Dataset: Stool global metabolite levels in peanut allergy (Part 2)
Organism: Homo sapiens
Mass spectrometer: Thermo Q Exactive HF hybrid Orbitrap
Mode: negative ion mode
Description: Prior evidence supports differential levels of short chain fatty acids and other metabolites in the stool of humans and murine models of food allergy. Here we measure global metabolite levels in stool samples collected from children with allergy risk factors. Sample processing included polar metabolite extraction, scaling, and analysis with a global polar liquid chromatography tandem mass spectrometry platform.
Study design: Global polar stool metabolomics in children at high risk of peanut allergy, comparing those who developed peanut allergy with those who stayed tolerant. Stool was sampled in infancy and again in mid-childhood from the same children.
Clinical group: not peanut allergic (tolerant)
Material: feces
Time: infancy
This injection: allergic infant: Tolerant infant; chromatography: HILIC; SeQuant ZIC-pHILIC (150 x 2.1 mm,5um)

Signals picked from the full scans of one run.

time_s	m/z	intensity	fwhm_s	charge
441	217.0688	7.8e4	15	-
441	195.1357	6.5e4	17	-
441	107.0490	6.1e4	9	-
441	115.0392	5.6e4	11	-
441	357.2504	3.6e4	24	-
442	437.1109	1.4e5	23	-
442	251.1149	1.2e5	27	-
442	205.0348	1.1e5	18	-
442	117.0548	1.1e5	20	-
442	542.1780	6.8e4	14	-
442	123.9009	6.0e4	8	-
442	237.0368	3.9e4	9	-
442	158.0452	3.9e4	13	-
442	226.0828	3.7e4	9	-
444	89.2231	7.1e4	19	-
444	195.1373	4.8e4	15	-
446	174.0766	1.1e5	26	-
446	195.0371	6.9e4	18	-
446	106.0401	6.6e4	9	-
446	565.1085	5.1e4	9	-
446	129.0912	5.0e4	26	-
447	362.0791	1.1e5	34	-
447	146.0816	1.0e5	16	-
447	215.0921	8.7e4	20	-
447	73.0395	8.1e4	17	-
447	107.0494	5.3e4	10	-
447	111.0078	4.1e4	23	-
447	186.1129	3.9e4	16	-
447	282.2519	3.5e4	20	-
449	439.0179	1.9e5	6	-
449	258.0829	1.4e5	17	-
449	116.0709	7.6e4	18	-
449	123.9014	7.0e4	18	-
449	98.0238	5.2e4	20	-
449	211.0608	4.6e4	18	-
449	125.0347	4.5e4	22	-
449	255.1086	4.4e4	12	-
449	234.1689	3.8e4	7	-
450	215.1397	1.3e5	18	-
450	129.0549	5.9e4	9	-
450	92.0205	5.3e4	40	-
450	279.0701	3.6e4	11	-
452	244.1307	1.1e5	18	1
452	131.0706	8.6e4	26	-
452	101.0234	7.8e4	16	-
452	96.9687	7.6e4	41	-
452	279.2330	6.6e4	26	-
452	143.1010	5.8e4	16	-
452	210.0251	5.8e4	14	-
452	141.0184	5.4e4	11	-
452	383.0570	4.3e4	25	-
453	340.5804	6.9e4	11	-
453	337.6166	6.6e4	11	-
453	196.0723	6.4e4	6	-
453	103.9979	6.4e4	18	-
453	223.0609	5.3e4	11	-
453	340.2123	4.8e4	23	-
453	93.0179	4.6e4	13	-
453	231.1236	3.7e4	6	-
453	377.0409	3.7e4	11	-
455	267.1235	1.4e5	12	-
455	193.0713	1.4e5	18	-
455	131.0836	1.1e5	11	-
455	114.9354	7.1e4	27	-
455	115.0391	6.8e4	18	-
455	143.0393	6.1e4	21	-
455	117.0183	5.1e4	8	-
455	219.0772	5.1e4	17	-
455	170.0791	4.8e4	6	-
455	171.1021	3.5e4	11	-
456	199.1699	1.6e5	33	-
456	157.0500	1.4e5	38	-
456	130.4392	7.2e4	14	-
456	87.0077	6.0e4	8	-
456	114.0493	4.1e4	11	-
456	205.1077	4.0e4	11	-
456	121.5589	3.5e4	11	-
458	358.1981	9.9e4	14	-
458	215.0820	9.9e4	16	-
458	229.1078	9.4e4	14	-
458	183.1022	6.5e4	12	-
458	143.1019	5.9e4	15	-
458	87.0297	5.6e4	17	-
458	439.0181	5.3e4	9	-
458	133.0573	5.2e4	14	-
458	307.1761	5.2e4	11	-
458	143.0401	4.8e4	21	-
458	128.0709	4.4e4	11	-
458	289.0720	3.8e4	11	-
458	214.0693	3.4e4	17	-
460	242.1144	1.3e5	15	-
460	73.0398	7.0e4	29	-
460	88.0392	6.8e4	20	-
460	135.0113	5.2e4	17	-
460	102.0551	4.7e4	12	-
460	130.0329	4.6e4	15	-
460	128.0790	3.7e4	6	-
461	121.0574	2.1e5	12	-
461	90.0266	9.3e4	46	-
461	130.1013	5.1e4	18	-
461	188.0775	4.2e4	20	-
461	130.0713	4.1e4	17	-
461	384.0784	4.0e4	9	-
461	527.1256	3.5e4	15	-
461	128.0710	3.5e4	6	-
461	331.1630	3.5e4	18	-
461	377.1358	3.4e4	8	-
463	131.0838	8.9e4	10	-
463	259.1184	4.9e4	12	-
463	130.1405	4.2e4	15	-
463	279.6233	4.2e4	9	-
463	127.0393	3.7e4	14	-
463	286.0568	3.5e4	11	-
464	143.1070	2.3e5	66	1
464	121.0287	2.1e5	54	1
464	424.0707	1.0e5	18	-
464	100.0519	9.2e4	11	-
464	284.0623	6.7e4	10	-
464	87.0590	5.4e4	18	-
464	242.1032	4.5e4	12	-
464	74.0234	4.4e4	7	-
464	237.0879	4.2e4	14	-
464	213.0513	4.2e4	9	-
464	309.1109	4.1e4	10	-
464	209.0485	3.8e4	14	-
464	192.0332	3.8e4	6	-
466	259.0683	1.2e5	7	-
466	155.0012	1.2e5	22	-
466	245.1392	1.0e5	11	-
466	223.0969	7.6e4	10	-
466	117.0548	7.4e4	25	-
466	301.1519	4.1e4	19	-
467	157.1228	2.1e5	90	-
467	241.1078	1.3e5	12	-
467	292.1040	9.1e4	12	1
467	225.0876	7.0e4	9	-
467	355.0997	6.4e4	9	-
467	115.0393	5.9e4	13	-
467	74.0236	5.0e4	6	-
468	160.0609	2.0e5	23	-
468	405.0803	1.7e5	9	1
468	245.0664	1.3e5	20	-
468	247.0937	6.4e4	8	-
468	173.0450	5.5e4	15	-
468	287.1500	5.2e4	19	-
468	129.0549	5.0e4	42	-
468	129.0914	4.4e4	20	-
468	133.0771	4.2e4	5	-
468	223.0820	4.1e4	14	-
468	274.1408	3.9e4	14	-
468	113.0347	3.8e4	11	-
468	120.0373	3.7e4	9	-
470	173.0814	2.1e5	9	-
470	134.0483	1.6e5	8	1
470	228.0987	1.5e5	47	-
470	115.0756	1.5e5	51	-
470	215.0921	1.2e5	11	-
470	304.1035	7.5e4	23	-
470	95.9792	4.9e4	9	-
470	358.0992	4.5e4	14	-
470	290.1356	4.3e4	9	-
470	486.2568	4.1e4	16	-
470	266.0893	3.9e4	11	-
470	353.0876	3.5e4	23	-
472	269.0414	1.3e5	13	-
472	230.1143	1.3e5	25	1
472	140.0476	8.1e4	10	-
472	133.0220	6.1e4	7	-
472	251.0770	6.0e4	19	-
472	238.0717	5.4e4	11	-
472	263.0771	4.6e4	13	-
472	145.0497	4.0e4	12	-
472	240.0358	3.5e4	8	-
473	385.0925	1.5e5	13	1
473	267.0733	9.2e4	19	-
473	263.0406	8.2e4	11	-
473	192.0422	7.3e4	14	2
473	223.0332	6.2e4	11	-
473	279.1097	5.9e4	10	-
473	96.9763	3.7e4	10	-
475	295.1034	2.1e5	19	1
475	139.0795	1.2e5	14	-
475	96.9687	7.2e4	31	-
475	136.9944	4.3e4	8	-
475	131.0091	4.3e4	10	-
475	94.9626	4.2e4	38	-
475	100.0520	3.6e4	13	-
477	207.0507	2.4e5	14	1
477	226.0566	2.0e5	11	-
477	163.0229	1.8e5	11	-
477	123.9013	6.6e4	23	-
477	125.0348	5.0e4	23	-
477	122.0241	4.6e4	13	-
477	159.0658	4.1e4	24	-
477	92.0207	3.8e4	11	-
478	231.1233	1.5e5	14	1
478	175.0243	1.1e5	14	-
478	327.1297	7.8e4	8	-
478	110.0351	7.0e4	9	-
478	294.0476	5.3e4	16	-
